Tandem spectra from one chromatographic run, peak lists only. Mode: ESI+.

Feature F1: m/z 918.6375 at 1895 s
Product m/z	399.199	455.232	511.322	565.209	567.250	620.693	621.332	623.291	677.283	733.319
abundance	10	13	23	100	6	17	92	8	73	20

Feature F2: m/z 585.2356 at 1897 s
Product m/z	211.130	340.026	473.265	529.336	568.109
abundance	18	16	9	100	94

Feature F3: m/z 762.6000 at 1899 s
Product m/z	184.003	184.996	496.356	506.428	507.439	508.439	577.519	621.560	744.617	762.591
abundance	50	7	11	8	16	6	92	6	100	15

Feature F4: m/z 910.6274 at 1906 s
Product m/z	282.985	628.637	649.557	650.564
abundance	17	8	15	100

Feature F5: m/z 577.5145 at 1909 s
Product m/z	135.004	237.147	239.166	247.177	265.199	321.227	503.464	521.461	559.452	577.523
abundance	3	4	17	7	33	9	6	3	4	100

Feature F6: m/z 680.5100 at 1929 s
Product m/z	184.032	185.019	185.986	624.406
abundance	100	30	11	6

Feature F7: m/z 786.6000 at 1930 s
Product m/z	183.989	522.356	601.528	645.498	768.602
abundance	100	5	14	6	29

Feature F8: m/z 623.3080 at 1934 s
Product m/z	267.200	321.978	511.257	567.302	567.946	606.182
abundance	23	10	11	100	6	43

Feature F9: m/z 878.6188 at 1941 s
Product m/z	184.007	536.496	550.293	554.596	568.360	578.603	579.584	605.569	860.635	861.700
abundance	95	31	5	5	5	6	12	8	100	5

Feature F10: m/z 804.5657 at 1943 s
Product m/z	184.014	605.582	606.274	619.584	786.637
abundance	24	100	4	32	6

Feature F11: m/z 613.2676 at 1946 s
Product m/z	239.191	339.977	596.180
abundance	40	14	100

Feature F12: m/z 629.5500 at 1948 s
Product m/z	267.226	271.209	289.214	341.289	342.289	343.272	345.263	611.497
abundance	5	9	6	100	39	20	23	5

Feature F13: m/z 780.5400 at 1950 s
Product m/z	184.012	185.003	186.031	529.367	530.332	547.371	548.374	639.514
abundance	100	21	7	8	4	45	23	5

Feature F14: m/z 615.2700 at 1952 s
Product m/z	239.192	240.186	241.230	339.951	341.075	342.000	597.101	598.219
abundance	29	9	7	5	6	11	8	100

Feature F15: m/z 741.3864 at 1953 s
Product m/z	95.085	155.009	184.072	185.075	211.034
abundance	6	29	100	16	11

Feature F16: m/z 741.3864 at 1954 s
Product m/z	183.997	377.322	378.235	600.534	605.530	617.470	682.468	706.346	723.756	724.398
abundance	36	8	8	11	22	25	8	11	62	100

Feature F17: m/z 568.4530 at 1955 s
Product m/z	297.140	298.269	512.261	550.458
abundance	5	100	15	5

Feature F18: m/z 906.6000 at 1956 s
Product m/z	184.109	283.045	607.550	624.660	646.448	693.489	832.605	878.710	888.580	889.684
abundance	15	15	17	21	100	14	17	15	71	44

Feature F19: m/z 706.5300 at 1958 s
Product m/z	184.008	184.981	186.004	339.938	349.309	552.173	566.141	580.189	594.197	608.214
abundance	100	23	9	25	16	6	7	7	7	7

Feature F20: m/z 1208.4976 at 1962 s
Product m/z	619.324	675.341	690.512	731.466	783.471	893.389	949.505	1151.045	1190.019	1191.009
abundance	45	35	28	35	39	63	100	32	53	45

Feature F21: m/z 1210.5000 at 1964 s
Product m/z	520.576	536.481	682.676	699.470	845.713	860.818	1064.810	1137.747	1174.675	1192.865
abundance	97	100	56	49	55	49	62	48	79	81

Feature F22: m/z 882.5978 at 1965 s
Product m/z	282.977	600.601	621.515	622.579	623.614	683.595	697.778	795.651	864.716	882.585
abundance	10	5	8	46	13	8	5	16	25	100

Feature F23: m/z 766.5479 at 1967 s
Product m/z	184.025	403.307	625.501	668.558	706.564	748.552	749.579
abundance	100	9	49	4	4	18	10

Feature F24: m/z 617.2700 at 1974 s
Product m/z	239.193	240.189	241.202	341.304	342.078	343.000	599.557	600.252
abundance	9	13	17	9	8	4	19	100

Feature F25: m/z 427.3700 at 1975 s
Product m/z	185.066	203.047	269.149	287.152	297.155	315.204	341.156
abundance	43	15	32	5	25	100	6

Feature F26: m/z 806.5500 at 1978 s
Product m/z	184.007	184.980	186.023	605.548	606.554	607.578	621.595	788.576
abundance	100	20	7	4	9	42	18	22

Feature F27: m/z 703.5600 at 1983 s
Product m/z	184.011	184.999	186.086	685.574
abundance	100	30	11	21

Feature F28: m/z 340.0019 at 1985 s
Product m/z	121.050	135.099	247.221	265.223	266.230	276.018	304.291	321.347	322.308	323.256
abundance	13	14	30	49	11	23	49	11	100	14

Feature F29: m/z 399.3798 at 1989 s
Product m/z	97.082	111.057	125.077	139.046	299.129	307.279	325.277	343.072	344.066	381.314
abundance	22	29	22	17	76	42	24	100	14	78

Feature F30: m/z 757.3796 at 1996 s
Product m/z	184.021	185.006	186.005	307.274	321.275	339.963	603.575	664.371	678.342	706.330
abundance	66	21	11	8	17	100	12	9	11	14

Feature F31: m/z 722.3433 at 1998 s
Product m/z	184.012	329.261	347.299	364.292	365.309	383.315	704.533	705.586
abundance	13	8	38	7	100	10	5	13

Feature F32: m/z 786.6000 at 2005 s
Product m/z	184.019	522.444	601.545	632.655	645.520	768.613
abundance	100	4	30	5	19	41

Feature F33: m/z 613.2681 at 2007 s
Product m/z	239.197	339.987	596.206
abundance	40	15	100

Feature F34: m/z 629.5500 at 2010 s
Product m/z	267.210	271.212	289.206	341.265	342.268	343.285	345.248	611.461
abundance	6	9	7	100	41	21	25	5

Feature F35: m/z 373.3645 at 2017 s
Product m/z	93.074	281.285	316.338	317.222	355.328	357.090
abundance	76	9	5	7	100	5

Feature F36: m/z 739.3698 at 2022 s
Product m/z	184.012	184.975	603.539	721.314	722.341
abundance	31	4	6	7	100

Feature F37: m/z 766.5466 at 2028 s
Product m/z	184.024	184.990	364.248	375.199	403.250	625.521	679.437	706.615	748.542	749.499
abundance	100	8	7	15	13	90	37	7	34	24

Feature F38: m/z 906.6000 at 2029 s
Product m/z	184.020	283.154	286.969	549.462	605.778	645.478	646.585	721.748	888.655	889.686
abundance	23	23	20	21	26	46	84	36	82	100

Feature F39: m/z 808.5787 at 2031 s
Product m/z	183.971	482.324	537.370	621.438	623.484	649.423	650.486	667.535	678.453	790.567
abundance	100	26	6	7	7	15	20	8	7	96

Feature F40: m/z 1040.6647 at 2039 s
Product m/z	536.577	860.680	1022.698
abundance	23	13	100

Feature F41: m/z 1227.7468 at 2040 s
Product m/z	520.474	844.657	862.733	900.656	1006.738	1024.744	1065.807	1164.924	1209.874	1216.800
abundance	21	33	9	14	39	40	10	12	100	13

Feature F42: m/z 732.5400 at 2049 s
Product m/z	184.020	184.999	186.004
abundance	100	26	11

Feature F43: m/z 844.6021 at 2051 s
Product m/z	264.226	502.506	520.517	659.611	660.286
abundance	14	17	17	100	5

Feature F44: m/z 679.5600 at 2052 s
Product m/z	184.018	185.018	186.008	567.336	605.373	607.385	623.405	661.464
abundance	100	25	8	8	5	5	59	76

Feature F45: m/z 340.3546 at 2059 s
Product m/z	95.073	135.067	247.217	248.203	265.215	266.226	284.155	304.276	322.296	323.276
abundance	23	23	49	20	94	30	23	38	100	22

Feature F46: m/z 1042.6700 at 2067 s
Product m/z	536.607	537.734	538.599	729.682	862.705	880.730	1013.642	1020.558	1023.624	1024.765
abundance	4	8	10	5	19	7	4	6	4	100

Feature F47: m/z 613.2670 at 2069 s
Product m/z	239.177	339.973	596.183
abundance	43	15	100

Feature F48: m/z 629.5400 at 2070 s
Product m/z	267.279	271.186	289.182	341.284	342.274	343.269	345.245	611.473
abundance	5	10	7	100	38	21	25	5

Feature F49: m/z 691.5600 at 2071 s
Product m/z	184.072	185.076	186.076
abundance	100	29	12

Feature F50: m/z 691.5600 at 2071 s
Product m/z	184.024	185.012	186.011	673.581
abundance	100	32	14	20

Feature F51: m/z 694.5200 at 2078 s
Product m/z	184.002	184.983	185.995	336.211	337.268	570.446	638.391	676.554
abundance	100	32	14	10	17	5	7	8

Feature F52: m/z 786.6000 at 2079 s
Product m/z	183.995	522.430	601.511	632.636	645.519	727.513	768.548
abundance	100	6	31	4	13	7	30

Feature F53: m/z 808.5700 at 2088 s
Product m/z	183.987	184.986	537.357	621.493	623.580	649.476	650.452	667.515	678.509	790.510
abundance	100	16	7	7	6	20	21	14	9	16

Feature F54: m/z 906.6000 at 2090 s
Product m/z	283.133	578.469	605.565	646.538	647.725	650.021	847.645	870.723	888.620	889.745
abundance	29	13	16	84	12	18	20	30	100	22

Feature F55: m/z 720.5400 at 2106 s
Product m/z	183.993	184.984	185.989	362.210	702.533
abundance	100	24	9	10	8

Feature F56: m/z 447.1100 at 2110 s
Product m/z	149.044	151.041	167.054	326.982	343.013	359.025	360.026	361.023	409.304	410.307
abundance	32	12	9	13	52	16	14	100	37	30

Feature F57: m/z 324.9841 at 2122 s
Product m/z	251.244	255.219	269.149	279.229	281.179	283.284	297.232	306.199	307.173	324.986
abundance	11	9	39	9	10	11	7	12	35	100

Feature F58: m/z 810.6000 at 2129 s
Product m/z	184.014	184.976	482.354	490.381	625.557	630.615	648.612	669.571	792.631	793.563
abundance	100	6	27	7	39	10	4	13	25	7

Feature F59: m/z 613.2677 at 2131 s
Product m/z	239.173	339.973	557.364	596.183
abundance	42	16	14	100

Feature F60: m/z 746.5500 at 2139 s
Product m/z	184.001	184.995	186.000	386.202	388.238	605.561	728.537
abundance	100	22	9	5	15	8	7

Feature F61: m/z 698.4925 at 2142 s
Product m/z	518.499	536.496	680.702	681.490
abundance	12	5	12	100

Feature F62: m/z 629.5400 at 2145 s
Product m/z	267.226	271.188	289.201	341.273	342.267	343.271	345.240	611.435	612.286
abundance	5	9	6	100	45	23	25	5	6

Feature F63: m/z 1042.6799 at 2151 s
Product m/z	538.584	556.536	718.557	880.625	1024.914
abundance	23	100	20	41	6

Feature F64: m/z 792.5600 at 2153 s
Product m/z	184.051	605.600	606.594	607.580	651.594	774.639
abundance	26	13	18	100	16	9

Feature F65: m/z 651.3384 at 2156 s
Product m/z	277.245	295.240	321.976	595.379	634.247
abundance	7	79	36	38	100

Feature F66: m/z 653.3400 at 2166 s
Product m/z	295.255	296.275	297.263	321.980	322.998	324.001	596.413	597.377	634.773	636.218
abundance	39	16	19	11	8	15	7	12	11	100

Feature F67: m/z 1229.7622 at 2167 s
Product m/z	366.206	522.652	540.570	702.746	743.760	855.457	864.551	1026.794	1067.878	1211.757
abundance	23	23	100	34	24	19	60	68	38	60

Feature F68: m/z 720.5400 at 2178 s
Product m/z	184.009	184.998	186.007	336.216	357.277	362.227	364.248	385.248	579.479	702.526
abundance	100	27	10	58	4	6	9	26	4	17

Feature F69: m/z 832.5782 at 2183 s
Product m/z	184.004	633.583	647.595	773.586
abundance	100	12	11	5

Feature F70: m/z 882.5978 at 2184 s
Product m/z	184.006	283.012	600.629	621.524	622.527	623.582	697.605	795.569	864.606	865.662
abundance	100	19	6	7	73	12	8	16	32	10

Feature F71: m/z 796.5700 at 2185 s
Product m/z	184.036	185.034	186.036	436.278	459.269	523.503	611.584	655.548	778.601
abundance	100	21	8	4	8	5	5	11	8

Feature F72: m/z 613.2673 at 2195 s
Product m/z	239.196	339.956	501.407	557.376	596.162
abundance	42	16	5	62	100

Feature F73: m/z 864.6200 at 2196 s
Product m/z	520.534	521.540	522.524	540.544	679.601	702.625	846.644
abundance	8	14	18	12	9	4	100

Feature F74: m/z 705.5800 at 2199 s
Product m/z	184.018	185.012	186.008	687.573
abundance	100	32	14	18

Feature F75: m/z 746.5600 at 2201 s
Product m/z	184.005	184.995	185.997	359.236	362.216	385.242	388.230	605.539	728.480
abundance	100	26	10	6	56	22	18	8	14

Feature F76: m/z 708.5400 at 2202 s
Product m/z	184.072	185.076	186.076
abundance	100	26	12

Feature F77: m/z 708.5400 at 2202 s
Product m/z	184.030	185.027	186.025	350.200
abundance	100	31	13	7

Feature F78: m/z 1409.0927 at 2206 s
Product m/z	703.597	704.607	705.779	706.576	720.574	887.685	888.811	889.636
abundance	62	8	9	74	8	4	8	100

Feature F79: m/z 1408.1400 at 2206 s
Product m/z	703.609	704.604	705.627	886.674	887.670	888.664
abundance	59	100	59	28	69	59

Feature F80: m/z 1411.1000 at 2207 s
Product m/z	703.603	704.606	705.633	706.593	707.568	708.568	721.571	889.648	890.654	891.646
abundance	32	62	41	46	75	46	10	42	100	79

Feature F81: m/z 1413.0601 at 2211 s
Product m/z	706.556	707.564	708.577	720.569	721.571	889.628	890.679	891.693	892.787	1354.143
abundance	96	100	5	16	15	6	7	4	5	6

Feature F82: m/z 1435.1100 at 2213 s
Product m/z	703.575	731.634	732.558	746.685	914.778	915.607
abundance	59	6	78	8	9	100

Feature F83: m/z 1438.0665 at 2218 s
Product m/z	705.742	706.530	720.631	732.557	733.585	734.557	746.558	915.636	917.696	1379.131
abundance	5	81	10	100	6	7	12	7	8	6

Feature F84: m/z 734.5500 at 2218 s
Product m/z	184.017	185.018	185.993	376.272
abundance	100	25	10	4

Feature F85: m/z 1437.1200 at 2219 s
Product m/z	703.594	704.647	705.612	731.532	732.591	733.564	734.583	915.627	916.645	917.632
abundance	37	62	43	18	53	77	67	51	100	95

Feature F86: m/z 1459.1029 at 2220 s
Product m/z	703.578	756.556	770.603	939.594
abundance	54	89	10	100

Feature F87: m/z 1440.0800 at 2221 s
Product m/z	706.565	707.552	708.550	721.583	732.579	733.590	734.585	747.553	748.648	1381.089
abundance	61	89	47	14	53	100	74	18	11	16

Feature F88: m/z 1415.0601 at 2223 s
Product m/z	706.566	707.568	708.567	709.572	720.547	721.571	722.579	723.600	891.724	1356.018
abundance	41	96	100	40	6	14	16	5	6	6

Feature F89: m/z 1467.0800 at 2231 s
Product m/z	703.567	732.570	733.558	734.571	735.569	747.640	748.641	760.582	764.556	947.558
abundance	19	37	90	100	45	13	13	14	38	31

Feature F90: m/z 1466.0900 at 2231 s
Product m/z	706.658	732.600	733.591	734.576	746.585	747.674	748.631	760.638	916.673	1407.052
abundance	5	57	100	59	7	13	8	6	5	5

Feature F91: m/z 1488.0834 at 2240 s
Product m/z	706.568	720.601	732.569	746.607	756.578	770.654	782.592	796.592	965.760	1429.127
abundance	73	9	84	12	91	15	100	12	8	12

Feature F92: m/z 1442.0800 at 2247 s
Product m/z	706.576	707.573	708.577	709.561	710.536	732.622	733.606	734.592	735.592	736.591
abundance	29	88	93	73	27	23	84	100	93	35

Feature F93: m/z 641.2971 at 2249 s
Product m/z	267.207	339.990	584.352	585.375	624.226
abundance	60	19	20	13	100

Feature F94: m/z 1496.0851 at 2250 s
Product m/z	732.558	746.602	764.559	778.686	790.605	915.599	947.627	1437.141
abundance	80	13	100	11	5	6	6	5

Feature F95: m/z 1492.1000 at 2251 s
Product m/z	732.572	733.576	734.588	747.588	758.592	759.590	760.602	773.626	774.599	1433.013
abundance	62	86	49	14	51	100	75	13	12	11

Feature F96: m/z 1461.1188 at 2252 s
Product m/z	703.611	729.570	758.638	772.627	915.754	941.660
abundance	51	6	79	9	4	100

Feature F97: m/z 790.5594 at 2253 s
Product m/z	184.000	605.546	606.212	649.520
abundance	29	100	5	11

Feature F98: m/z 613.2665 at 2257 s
Product m/z	239.150	325.314	326.303	327.251	339.963	501.285	557.389	595.590	596.233
abundance	43	6	4	5	17	7	88	15	100

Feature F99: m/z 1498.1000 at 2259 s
Product m/z	732.588	733.573	734.588	746.574	747.619	764.561	765.582	766.598	779.590	1439.152
abundance	66	77	39	10	11	46	87	100	12	10

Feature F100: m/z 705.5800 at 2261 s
Product m/z	184.027	185.029	186.034	687.606
abundance	100	30	10	20

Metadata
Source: Homo sapiens
MS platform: LTQ Orbitrap Velos
Preparation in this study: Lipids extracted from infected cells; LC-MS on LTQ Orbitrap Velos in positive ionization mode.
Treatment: icSARS-CoV delta ORF6 mutant infection
Time: 60 h post-infection
Strain: 2B4
Dose: MOI 5
Method: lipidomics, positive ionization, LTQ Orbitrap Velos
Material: cells
Dataset: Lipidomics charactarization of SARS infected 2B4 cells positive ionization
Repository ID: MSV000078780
